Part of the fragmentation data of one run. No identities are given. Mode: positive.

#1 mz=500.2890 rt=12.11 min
468.275[0.49]
459.253[0.36]
433.215[0.34]
419.250[0.39]
412.896[0.70]
403.270[0.43]
320.227[0.36]
316.320[1.00]
303.218[0.36]
290.998[0.34]
288.198[0.33]
281.840[0.40]
281.089[0.34]
203.102[0.31]
133.096[0.43]
111.053[0.41]
103.040[0.29]
90.980[0.30]

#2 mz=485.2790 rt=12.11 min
447.396[0.87]
445.359[0.53]
439.281[0.68]
425.100[0.53]
404.276[0.63]
400.215[0.47]
365.037[0.47]
363.934[1.00]
332.212[0.55]
315.165[0.58]
313.207[0.58]
258.231[0.82]
247.967[0.47]
237.160[0.53]
219.190[0.47]
155.104[0.71]

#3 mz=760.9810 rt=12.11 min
760.977[1.00]
744.576[0.12]
733.799[0.07]
721.365[0.08]
716.467[0.07]
714.374[0.07]
711.404[0.07]
622.812[0.06]
459.761[0.06]
457.155[0.13]
437.285[0.07]
410.098[0.06]
378.336[0.08]
350.137[0.07]
299.720[0.19]
278.199[0.14]
205.141[0.07]
186.085[0.12]

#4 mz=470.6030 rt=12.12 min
431.363[0.37]
431.218[0.43]
429.336[0.76]
429.239[0.39]
385.337[0.35]
385.199[0.37]
381.260[0.55]
293.976[0.39]
275.104[0.39]
219.095[0.71]
217.087[0.92]
188.074[1.00]
181.037[0.47]
175.122[0.41]
142.942[0.41]
135.077[0.39]
107.051[0.63]
71.093[0.35]

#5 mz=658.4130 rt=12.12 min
628.393[0.54]
622.396[0.43]
618.393[0.52]
549.835[0.59]
519.821[0.38]
460.767[0.38]
459.275[0.91]
447.203[0.43]
425.208[0.50]
423.933[0.59]
363.280[0.45]
306.191[0.50]
305.229[0.38]
230.951[0.59]
203.178[0.45]
191.131[0.45]
177.113[0.39]
133.089[1.00]

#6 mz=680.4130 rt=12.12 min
641.208[0.33]
617.327[0.31]
614.327[1.00]
593.208[0.28]
503.954[0.85]
492.327[0.28]
484.357[0.39]
458.324[0.29]
390.340[0.28]
382.237[0.56]
373.940[0.28]
351.868[0.40]
240.947[0.33]
229.143[0.65]
133.086[0.89]
117.094[0.67]
115.112[0.28]
81.065[0.33]

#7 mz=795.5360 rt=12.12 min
795.535[1.00]
782.000[0.05]
779.358[0.05]
761.365[0.04]
725.193[0.03]
717.535[0.04]
716.948[0.05]
694.959[0.10]
682.784[0.04]
675.384[0.04]
602.919[0.04]
546.371[0.03]
474.313[0.04]
439.130[0.09]
433.380[0.05]
367.211[0.04]
357.947[0.03]
227.198[0.03]

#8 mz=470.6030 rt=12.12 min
468.881[0.31]
453.235[0.34]
431.266[0.40]
431.251[0.42]
431.209[0.56]
429.322[0.47]
428.304[0.31]
427.301[0.31]
424.290[0.44]
413.178[0.34]
412.225[0.29]
357.114[0.29]
329.167[0.29]
272.105[0.55]
225.083[1.00]
205.053[0.31]
203.076[0.45]
171.020[0.69]

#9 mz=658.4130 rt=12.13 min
658.421[1.00]
639.470[0.28]
635.744[0.13]
628.403[0.14]
618.332[0.32]
615.402[0.20]
607.356[0.13]
565.459[0.15]
495.469[0.13]
491.280[0.52]
491.261[0.13]
472.270[0.14]
408.273[0.27]
373.857[0.23]
252.114[0.13]
185.109[0.17]
177.120[0.23]
133.080[0.13]

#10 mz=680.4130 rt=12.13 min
670.423[0.37]
652.260[0.37]
650.901[0.50]
650.420[1.00]
641.376[0.69]
620.984[0.50]
567.403[0.69]
546.339[0.37]
540.749[0.42]
539.417[0.42]
431.418[0.69]
380.464[0.46]
269.273[0.37]
243.150[0.44]
146.094[0.92]
133.080[0.37]

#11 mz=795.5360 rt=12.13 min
778.517[0.43]
776.745[0.64]
744.062[0.60]
696.061[0.43]
693.591[0.43]
668.409[0.55]
583.913[0.85]
583.399[0.49]
579.286[0.55]
574.839[0.62]
566.406[0.85]
545.243[0.38]
526.328[0.49]
518.424[0.40]
364.276[1.00]
301.103[0.45]
228.208[0.53]
140.065[0.40]

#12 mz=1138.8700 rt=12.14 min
1122.778[0.27]
1121.847[1.00]
1121.788[0.84]
1109.922[0.40]
926.377[0.27]
871.535[0.31]
696.359[0.40]
694.431[0.27]
625.341[0.27]
591.870[0.25]
581.432[0.24]
546.345[0.35]
544.361[0.72]
489.208[0.24]
349.270[0.35]
291.218[0.25]
233.188[0.43]
233.176[0.56]

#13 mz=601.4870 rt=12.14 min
556.344[0.58]
544.434[0.21]
541.486[0.29]
519.188[0.36]
367.227[0.79]
356.077[0.34]
324.978[0.25]
309.189[0.19]
264.171[1.00]
250.176[0.18]
243.143[0.20]
233.186[0.18]
221.163[0.40]
187.112[0.20]
155.183[0.31]
133.085[0.54]
115.082[0.56]
59.053[0.26]

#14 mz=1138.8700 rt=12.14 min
1138.853[1.00]
1089.601[0.08]
1084.521[0.04]
970.896[0.05]
922.127[0.08]
892.218[0.08]
767.566[0.04]
755.996[0.04]
733.189[0.05]
689.585[0.05]
657.456[0.05]
562.289[0.07]
415.743[0.05]
233.177[0.17]
231.169[0.15]
171.025[0.04]
117.100[0.07]
101.097[0.04]

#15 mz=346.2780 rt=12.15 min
339.743[0.21]
265.231[0.24]
264.145[0.20]
260.174[0.31]
245.224[0.32]
239.235[0.16]
203.030[0.14]
190.083[0.16]
182.121[0.25]
169.110[0.23]
161.049[0.27]
155.086[0.15]
151.075[0.19]
119.091[0.21]
112.074[0.31]
91.058[0.30]
91.051[1.00]
72.078[0.21]

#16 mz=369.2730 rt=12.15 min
352.304[0.48]
352.094[0.50]
282.129[0.52]
281.136[0.54]
267.131[0.70]
245.069[0.57]
239.092[0.98]
235.131[0.83]
232.064[0.57]
225.090[1.00]
217.222[0.65]
206.127[0.48]
197.087[0.50]
177.086[0.52]
155.079[0.65]
100.074[0.57]
95.085[0.91]
90.058[0.52]

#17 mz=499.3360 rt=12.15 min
483.247[0.87]
459.340[0.80]
395.237[0.67]
384.103[0.87]
383.269[0.67]
380.963[0.60]
377.199[0.70]
373.301[0.73]
373.000[0.67]
365.186[0.60]
355.163[0.60]
277.345[0.67]
235.123[0.67]
219.063[0.87]
159.056[0.60]
158.962[0.73]
152.159[1.00]
121.108[0.83]

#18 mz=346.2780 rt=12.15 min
317.137[0.12]
311.270[0.14]
305.153[0.12]
279.094[0.14]
269.206[0.55]
253.175[0.17]
233.215[0.18]
231.215[0.10]
217.198[0.12]
191.069[0.10]
180.183[0.18]
159.043[0.17]
135.119[0.16]
134.066[0.29]
126.095[0.16]
95.081[0.10]
91.060[0.62]
91.051[1.00]

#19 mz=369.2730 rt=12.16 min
362.725[0.36]
352.218[0.30]
327.277[0.37]
281.132[0.28]
254.033[0.34]
249.147[0.30]
225.070[0.32]
222.168[0.43]
211.158[0.32]
208.142[0.26]
200.864[0.61]
193.088[0.78]
181.091[1.00]
165.087[0.32]
137.065[0.34]
123.047[0.43]
121.101[0.28]
115.053[0.43]

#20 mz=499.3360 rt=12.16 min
499.336[1.00]
459.367[0.28]
459.313[0.42]
459.301[0.69]
458.388[0.28]
453.349[0.29]
445.314[0.25]
442.360[0.31]
441.368[0.27]
441.353[0.33]
418.188[0.25]
414.272[0.28]
366.941[0.25]
363.267[0.29]
347.203[0.24]
303.062[0.24]
274.127[0.40]
192.067[0.24]

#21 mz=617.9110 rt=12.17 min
600.378[0.42]
595.384[0.31]
584.886[0.59]
584.398[1.00]
584.374[0.51]
583.415[0.59]
583.388[0.64]
483.222[0.31]
310.077[0.31]
264.915[0.35]
263.183[0.47]
203.074[0.41]
201.112[0.30]
198.138[0.30]
177.110[0.36]
144.077[0.51]
134.099[0.52]
97.106[0.30]

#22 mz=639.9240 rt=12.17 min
623.383[0.11]
612.413[0.19]
606.916[0.34]
606.892[0.60]
606.404[1.00]
606.382[0.44]
560.894[0.20]
492.302[0.11]
437.271[0.11]
397.083[0.16]
387.220[0.12]
382.276[0.16]
363.324[0.11]
299.084[0.11]
283.259[0.25]
263.139[0.23]
144.076[0.11]
110.063[0.21]

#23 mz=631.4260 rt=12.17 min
583.887[0.19]
563.327[0.20]
549.064[0.20]
523.332[0.40]
433.306[0.20]
411.211[0.18]
343.267[0.16]
283.164[0.39]
274.191[0.38]
268.907[0.20]
259.168[0.22]
252.180[0.27]
229.147[0.23]
221.029[0.27]
216.933[1.00]
208.110[0.30]
204.109[0.27]
101.067[0.18]

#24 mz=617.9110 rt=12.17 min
585.429[0.16]
584.387[1.00]
583.916[0.21]
583.884[0.37]
583.401[0.27]
555.406[0.09]
515.328[0.12]
447.336[0.20]
423.740[0.10]
423.190[0.08]
379.131[0.08]
360.216[0.09]
321.242[0.08]
227.192[0.13]
222.144[0.10]
205.178[0.11]
166.092[0.08]
83.088[0.08]

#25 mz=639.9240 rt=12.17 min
622.416[0.20]
622.346[0.05]
607.426[0.20]
606.895[0.60]
606.399[1.00]
596.704[0.07]
581.373[0.09]
579.827[0.05]
558.665[0.07]
387.248[0.07]
368.864[0.05]
338.294[0.05]
290.175[0.05]
289.087[0.09]
284.274[0.06]
284.264[0.06]
235.093[0.05]
200.140[0.10]

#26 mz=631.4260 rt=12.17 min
591.419[0.45]
573.289[0.49]
547.819[0.41]
547.490[0.37]
547.356[0.53]
520.217[0.43]
479.999[0.55]
465.292[0.84]
464.759[1.00]
433.260[0.41]
415.219[0.37]
367.188[0.67]
343.227[0.37]
293.255[0.41]
179.107[0.37]
173.134[0.37]
171.112[0.57]
143.910[0.39]

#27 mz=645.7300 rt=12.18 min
628.405[0.55]
623.387[0.71]
554.110[0.87]
535.372[0.66]
487.323[0.63]
467.812[0.95]
460.292[0.66]
459.296[1.00]
459.265[0.66]
376.966[0.55]
368.280[0.55]
343.137[0.74]
336.246[0.58]
290.058[0.97]
243.149[0.53]
235.069[0.53]
185.025[0.95]
103.080[0.58]

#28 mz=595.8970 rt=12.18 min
563.381[0.28]
562.873[0.51]
562.855[0.23]
562.372[0.50]
562.352[0.34]
556.432[0.37]
548.285[0.32]
532.448[0.58]
473.004[0.28]
329.837[0.37]
278.226[0.35]
247.091[0.24]
238.157[0.29]
233.005[0.29]
215.140[0.23]
188.143[0.27]
183.221[0.22]
172.117[1.00]

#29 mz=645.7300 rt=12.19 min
645.737[1.00]
615.885[0.05]
601.844[0.06]
539.342[0.05]
473.369[0.04]
463.295[0.05]
459.282[0.04]
445.092[0.08]
425.201[0.08]
416.259[0.06]
371.226[0.04]
348.892[0.05]
340.882[0.05]
311.210[0.07]
299.157[0.05]
293.099[0.05]
195.975[0.07]
178.125[0.06]

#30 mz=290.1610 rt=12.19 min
290.159[0.35]
276.156[0.28]
261.166[0.22]
261.154[0.57]
260.152[0.21]
260.076[0.20]
259.107[0.22]
249.115[0.34]
247.138[1.00]
246.133[0.65]
234.132[0.21]
233.090[0.20]
220.123[0.36]
213.146[0.20]
179.099[0.32]
171.973[0.22]
166.074[0.19]
136.924[0.19]

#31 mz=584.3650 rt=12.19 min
548.602[1.00]

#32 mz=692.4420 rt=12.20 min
692.446[1.00]
655.440[0.06]
651.906[0.04]
574.378[0.05]
571.429[0.07]
562.371[0.04]
464.377[0.04]
414.205[0.08]
406.218[0.04]
393.160[0.04]
389.260[0.06]
326.303[0.07]
281.118[0.04]
235.154[0.04]
215.190[0.08]
208.142[0.05]
175.131[0.04]
162.914[0.05]

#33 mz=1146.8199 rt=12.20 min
1074.128[0.49]
1067.705[0.49]
1057.024[0.57]
997.448[0.86]
992.226[1.00]
746.118[0.54]
546.049[0.62]
466.328[0.54]

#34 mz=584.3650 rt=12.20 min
584.605[0.01]
584.386[1.00]
583.893[0.17]
583.436[0.01]
583.392[0.02]

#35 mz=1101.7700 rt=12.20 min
1101.756[1.00]
1096.588[0.01]
1084.834[0.01]
1060.961[0.01]
955.619[0.01]
918.696[0.01]
914.940[0.01]
844.171[0.02]
800.281[0.02]
787.080[0.01]
676.098[0.02]
674.924[0.01]
601.005[0.01]
562.377[0.01]

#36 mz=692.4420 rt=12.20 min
671.075[0.65]
659.353[0.41]
637.128[0.67]
610.403[0.55]
589.961[0.78]
552.993[0.55]
549.880[0.59]
549.084[0.65]
463.294[0.69]
445.273[0.86]
438.297[0.98]
425.326[0.53]
401.245[0.41]
303.127[0.41]
150.097[0.57]
108.091[0.55]
107.019[1.00]
68.036[0.65]

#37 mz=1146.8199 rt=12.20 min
1146.829[1.00]
1130.123[0.32]
1128.467[0.37]
1115.161[0.34]
1109.635[0.30]
1045.247[0.35]
997.879[0.34]
903.458[0.34]
876.949[0.39]
801.545[0.99]
615.116[0.39]

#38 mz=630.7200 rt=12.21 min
611.400[0.37]
607.264[0.33]
590.354[0.48]
567.874[0.36]
563.343[0.34]
562.872[0.41]
552.329[0.50]
533.105[0.39]
518.361[1.00]
518.340[0.36]
358.072[0.52]
336.759[0.47]
288.170[0.39]
277.068[0.31]
269.151[0.31]
233.188[0.47]
181.087[0.36]
98.097[0.30]

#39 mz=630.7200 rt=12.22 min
615.432[0.42]
612.363[0.38]
583.337[0.60]
561.358[0.58]
392.419[0.40]
385.187[0.50]
346.019[0.48]
340.266[1.00]
317.856[0.46]
260.822[0.50]
242.169[0.48]
221.087[0.86]
173.114[0.40]
143.093[0.36]
133.978[0.40]
117.092[0.38]
103.071[0.38]
85.067[0.52]

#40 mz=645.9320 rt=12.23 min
618.355[0.21]
616.420[0.14]
590.881[0.16]
587.471[0.13]
585.402[0.18]
583.373[0.15]
561.418[0.17]
542.805[0.14]
534.293[0.16]
505.918[0.17]
443.761[0.14]
358.782[0.14]
347.924[0.13]
300.195[0.21]
193.129[1.00]
157.125[0.13]
131.078[0.33]
123.124[0.14]

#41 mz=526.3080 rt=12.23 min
499.302[0.49]
469.320[0.23]
444.948[0.22]
405.235[0.35]
379.313[0.24]
332.954[0.47]
292.104[0.27]
281.129[0.23]
263.147[0.21]
229.887[0.26]
199.144[0.21]
149.096[0.34]
139.090[0.51]
135.125[0.22]
133.089[1.00]
111.039[0.26]
92.081[0.26]
57.074[0.39]

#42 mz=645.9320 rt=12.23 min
626.410[0.58]
613.420[0.58]
571.179[0.58]
521.984[1.00]
474.807[0.65]
466.203[0.63]
447.229[0.83]
436.251[0.53]
374.283[0.53]
361.220[0.73]
313.158[0.73]
295.136[0.65]
233.175[0.60]
209.069[0.50]
191.082[0.58]
133.084[0.60]
117.095[0.60]
115.075[0.58]

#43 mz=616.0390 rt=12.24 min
583.400[0.68]
582.385[0.82]
581.421[0.64]
504.963[0.75]
484.293[0.59]
474.255[0.57]
456.258[0.48]
433.434[0.45]
335.249[0.50]
326.990[0.48]
283.055[0.45]
271.119[0.48]
250.119[0.45]
247.173[0.73]
245.045[0.57]
235.072[0.55]
218.915[0.57]
195.063[1.00]

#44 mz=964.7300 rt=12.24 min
964.730[1.00]
948.703[0.04]
947.510[0.04]
747.379[0.04]
679.406[0.06]
654.904[0.04]
630.716[0.04]
616.637[0.05]
511.339[0.06]
441.256[0.05]
437.076[0.04]
357.350[0.05]
353.225[0.05]
314.320[0.04]
221.137[0.04]
171.177[0.04]
133.087[0.06]
89.059[0.08]

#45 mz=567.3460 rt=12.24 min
567.339[1.00]
555.408[0.24]
545.025[0.27]
505.401[0.19]
499.191[0.18]
496.839[0.33]
479.373[0.25]
463.309[0.19]
369.212[0.29]
327.162[0.17]
308.182[0.17]
277.179[0.20]
266.216[0.20]
229.116[0.34]
226.952[0.22]
177.112[0.46]
133.106[0.17]
107.972[0.40]

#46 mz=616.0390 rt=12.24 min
598.487[0.71]
583.147[0.71]
581.367[0.69]
576.395[0.69]
552.438[0.63]
550.202[0.60]
535.470[0.80]
519.389[0.69]
504.997[1.00]
483.090[0.71]
415.268[0.69]
388.255[0.63]
331.339[0.69]
326.999[0.63]
203.031[0.63]
133.092[0.97]
115.084[0.97]
108.089[0.60]

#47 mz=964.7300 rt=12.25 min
948.731[0.45]
947.697[0.82]
907.516[0.39]
881.910[0.45]
879.116[0.73]
874.802[0.48]
860.644[0.35]
842.654[0.50]
723.775[0.37]
701.900[0.50]
599.868[1.00]
562.582[0.94]
441.268[0.40]
357.360[0.55]
351.222[0.39]
313.331[0.97]
313.321[0.50]
177.113[0.35]

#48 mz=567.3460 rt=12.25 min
527.430[0.49]
526.408[0.45]
503.263[0.51]
456.148[0.41]
436.983[0.53]
400.339[0.51]
331.117[0.39]
327.161[0.47]
311.227[0.41]
306.206[0.59]
294.906[0.51]
290.089[0.41]
277.196[0.63]
277.181[0.41]
274.108[0.51]
206.898[0.43]
187.062[0.45]
133.090[1.00]

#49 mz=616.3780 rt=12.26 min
597.898[0.28]
588.400[0.73]
583.893[1.00]
579.450[0.82]
576.385[0.37]
560.268[0.44]
554.318[0.35]
553.455[0.38]
544.070[0.51]
531.329[0.31]
486.231[0.38]
425.328[0.28]
329.212[0.28]
295.026[0.30]
253.095[0.28]
246.072[0.38]
226.955[0.28]
157.099[0.32]

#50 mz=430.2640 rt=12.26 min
395.299[0.54]
391.198[0.54]
389.271[0.97]
345.137[0.65]
281.035[0.49]
229.059[0.51]
226.952[0.51]
217.115[0.54]
185.114[1.00]
149.133[0.78]
105.071[0.68]
102.069[0.49]

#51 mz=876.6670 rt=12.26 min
876.669[1.00]
860.644[0.05]
860.621[0.03]
859.631[0.08]
859.600[0.03]
603.396[0.05]
522.410[0.03]
471.252[0.03]
398.249[0.03]
313.320[0.05]
266.178[0.04]
265.179[0.06]
221.143[0.05]
202.111[0.03]
186.123[0.05]
177.117[0.10]
133.084[0.10]
112.128[0.07]

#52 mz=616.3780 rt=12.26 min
616.377[1.00]
602.040[0.20]
582.887[0.14]
577.022[0.35]
572.353[0.15]
562.971[0.20]
561.295[0.15]
529.464[0.15]
519.376[0.15]
490.313[0.23]
483.105[0.15]
431.273[0.13]
390.120[0.15]
347.251[0.17]
264.866[0.19]
233.075[0.14]
223.138[0.20]
80.949[0.13]

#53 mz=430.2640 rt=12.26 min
395.352[0.28]
395.323[0.46]
389.289[1.00]
389.275[0.31]
387.337[0.42]
385.259[0.48]
385.169[0.29]
371.365[0.24]
319.228[0.29]
275.931[0.29]
264.095[0.70]
261.023[0.27]
230.094[0.24]
209.136[0.65]
193.081[0.28]
190.970[0.26]
183.124[0.31]
80.054[0.42]

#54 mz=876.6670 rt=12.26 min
876.663[1.00]
871.742[0.06]
861.791[0.03]
861.040[0.05]
860.639[0.10]
859.632[0.23]
859.607[0.08]
810.568[0.03]
635.392[0.04]
547.326[0.05]
526.779[0.06]
357.333[0.07]
313.315[0.05]
265.163[0.05]
250.190[0.06]
133.086[0.13]
133.077[0.03]
89.069[0.04]

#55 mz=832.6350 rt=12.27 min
832.641[1.00]
817.421[0.10]
816.611[0.24]
815.633[0.11]
815.603[0.20]
704.483[0.10]
485.317[0.08]
357.348[0.11]
357.330[0.09]
357.076[0.08]
356.073[0.07]
313.316[0.10]
177.123[0.11]
139.149[0.07]
134.087[0.09]
133.087[0.16]
131.069[0.07]
117.091[0.10]

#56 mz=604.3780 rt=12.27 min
601.407[0.61]
587.434[0.57]
535.266[0.57]
504.329[0.82]
483.478[0.66]
477.187[1.00]
474.295[0.89]
467.322[0.77]
463.181[0.55]
420.291[0.82]
377.266[0.55]
315.921[0.89]
288.779[0.57]
263.127[0.66]
223.099[0.55]
216.930[0.91]
200.139[0.57]
191.927[0.52]

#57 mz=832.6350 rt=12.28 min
832.641[1.00]
816.636[0.14]
816.594[0.08]
815.638[0.17]
815.607[0.46]
715.883[0.07]
503.318[0.06]
357.353[0.10]
357.332[0.07]
355.069[0.05]
314.308[0.05]
313.319[0.06]
309.204[0.10]
282.063[0.05]
177.109[0.11]
175.093[0.06]
133.086[0.34]
112.126[0.07]

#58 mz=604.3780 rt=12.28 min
576.383[0.29]
575.386[0.35]
569.359[0.35]
564.353[0.25]
563.393[0.31]
514.976[0.30]
447.243[0.23]
445.200[0.23]
441.475[0.23]
323.313[0.23]
271.088[1.00]
231.064[0.25]
226.158[0.25]
203.073[0.42]
203.066[0.25]
175.039[0.48]
109.099[0.23]
107.087[0.26]

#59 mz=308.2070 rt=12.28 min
308.204[1.00]
279.091[0.18]
267.188[0.23]
265.173[0.26]
252.182[0.71]
251.176[0.32]
237.150[0.30]
236.147[0.33]
227.070[0.33]
225.162[0.27]
223.133[0.23]
223.101[0.18]
205.133[0.18]
169.085[0.20]
164.942[0.41]
98.992[0.24]
90.973[0.22]
81.074[0.26]

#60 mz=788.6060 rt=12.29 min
788.616[1.00]
788.596[0.57]
772.588[0.15]
771.600[0.27]
771.576[0.24]
548.346[0.08]
492.671[0.07]
397.260[0.09]
397.244[0.08]
357.331[0.07]
313.309[0.11]
265.171[0.08]
221.134[0.07]
177.114[0.14]
133.095[0.13]
133.083[0.51]
125.134[0.09]
89.058[0.31]

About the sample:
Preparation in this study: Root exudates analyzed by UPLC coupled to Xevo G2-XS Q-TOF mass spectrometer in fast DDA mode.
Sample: run type: pooled QC
Data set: CoverCrop RootExudates LCMS/MS DDA
